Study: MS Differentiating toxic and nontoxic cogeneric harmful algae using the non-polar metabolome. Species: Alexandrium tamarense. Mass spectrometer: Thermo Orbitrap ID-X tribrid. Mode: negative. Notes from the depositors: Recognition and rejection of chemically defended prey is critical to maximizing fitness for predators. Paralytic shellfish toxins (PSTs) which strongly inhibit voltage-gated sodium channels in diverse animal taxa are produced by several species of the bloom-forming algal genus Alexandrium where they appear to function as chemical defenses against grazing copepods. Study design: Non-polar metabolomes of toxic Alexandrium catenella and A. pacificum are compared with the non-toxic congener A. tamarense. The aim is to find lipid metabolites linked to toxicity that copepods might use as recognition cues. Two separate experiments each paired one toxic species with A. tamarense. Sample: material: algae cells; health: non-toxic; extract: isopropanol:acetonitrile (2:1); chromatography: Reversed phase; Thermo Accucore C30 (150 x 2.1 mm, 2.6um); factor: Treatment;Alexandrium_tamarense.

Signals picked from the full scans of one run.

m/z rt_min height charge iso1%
219.846 0.11 1.3e5 - -
215.869 0.12 2.0e5 - -
205.840 0.12 1.7e5 - -
207.837 0.12 1.6e5 - -
217.866 0.12 1.3e5 - -
257.820 0.12 1.0e5 - -
205.840 0.15 1.4e5 - -
197.808 0.16 1.3e5 - -
212.911 0.49 1.3e5 - -
173.926 0.63 1.7e5 - -
200.859 0.64 1.6e5 - -
212.911 0.66 2.0e5 - -
199.851 0.68 1.1e5 - -
163.897 0.70 2.4e5 - -
255.823 0.71 6.9e5 - -
257.820 0.71 6.7e5 - -
196.812 0.71 4.8e5 - -
157.863 0.71 3.8e5 - -
209.834 0.71 3.2e5 - -
219.846 0.71 2.5e5 - -
154.869 0.71 2.5e5 - -
259.817 0.71 2.2e5 - -
156.866 0.71 2.2e5 - -
221.843 0.71 1.5e5 - -
167.834 0.71 1.2e5 - -
160.976 0.72 5.8e5 - -
165.837 0.72 4.3e5 - -
170.833 0.72 2.3e5 - -
172.830 0.72 1.3e5 - -
351.117 0.72 1.1e5 - -
158.847 0.73 3.1e5 - -
243.099 0.73 2.1e5 - -
282.032 0.73 1.7e5 - -
431.102 0.73 1.2e5 - -
206.790 0.73 1.1e5 - -
585.232 0.74 6.0e5 1 27
166.026 0.74 4.6e5 - -
251.129 0.74 4.5e5 1 21
212.006 0.74 4.1e5 - -
157.908 0.74 3.7e5 - -
164.986 0.74 3.3e5 - -
196.911 0.74 2.9e5 - -
949.671 0.74 2.6e5 - -
403.089 0.74 2.1e5 - -
310.070 0.74 1.9e5 - -
402.123 0.74 1.7e5 - -
168.836 0.74 1.6e5 - -
235.029 0.74 1.3e5 - -
266.031 0.74 1.2e5 - -
337.096 0.74 1.1e5 - -
329.065 0.74 1.0e5 - -
181.017 0.75 4.9e5 - -
180.033 0.75 3.7e5 - -
265.039 0.75 3.4e5 - -
757.423 0.75 2.9e5 - -
759.421 0.75 2.8e5 - -
352.912 0.75 2.5e5 - -
390.873 0.75 2.5e5 - -
226.036 0.75 2.3e5 - -
261.044 0.75 2.2e5 - -
324.823 0.75 2.2e5 - -
270.799 0.75 2.1e5 - -
362.940 0.75 1.9e5 - -
341.088 0.75 1.6e5 - -
387.133 0.75 1.6e5 - -
163.002 0.75 1.5e5 - -
269.892 0.75 1.5e5 - -
468.890 0.75 1.4e5 - -
322.825 0.75 1.4e5 - -
244.047 0.75 1.3e5 - -
326.820 0.75 1.3e5 - -
514.884 0.75 1.2e5 - -
502.857 0.75 1.2e5 - -
287.922 0.75 1.1e5 - -
476.922 0.75 1.1e5 - -
290.957 0.75 1.0e5 - -
240.972 0.75 1.0e5 - -
488.310 0.76 6.1e5 - -
167.002 0.76 5.0e5 - -
378.908 0.76 4.7e5 1 30
182.930 0.76 4.6e5 1 16
274.896 0.76 4.4e5 - -
368.879 0.76 4.4e5 1 33
279.921 0.76 4.2e5 1 32
330.917 0.76 4.2e5 1 27
408.934 0.76 3.4e5 - -
294.954 0.76 3.4e5 - -
284.925 0.76 3.4e5 - -
444.898 0.76 2.8e5 - -
268.802 0.76 2.8e5 - -
334.851 0.76 2.8e5 - -
217.030 0.76 2.8e5 - -
276.893 0.76 2.7e5 - -
342.883 0.76 2.6e5 - -
196.025 0.76 2.6e5 - -
400.902 0.76 2.5e5 - -
193.018 0.76 2.5e5 - -
266.865 0.76 2.5e5 - -
448.832 0.76 2.4e5 - -
173.435 0.76 2.4e5 - -
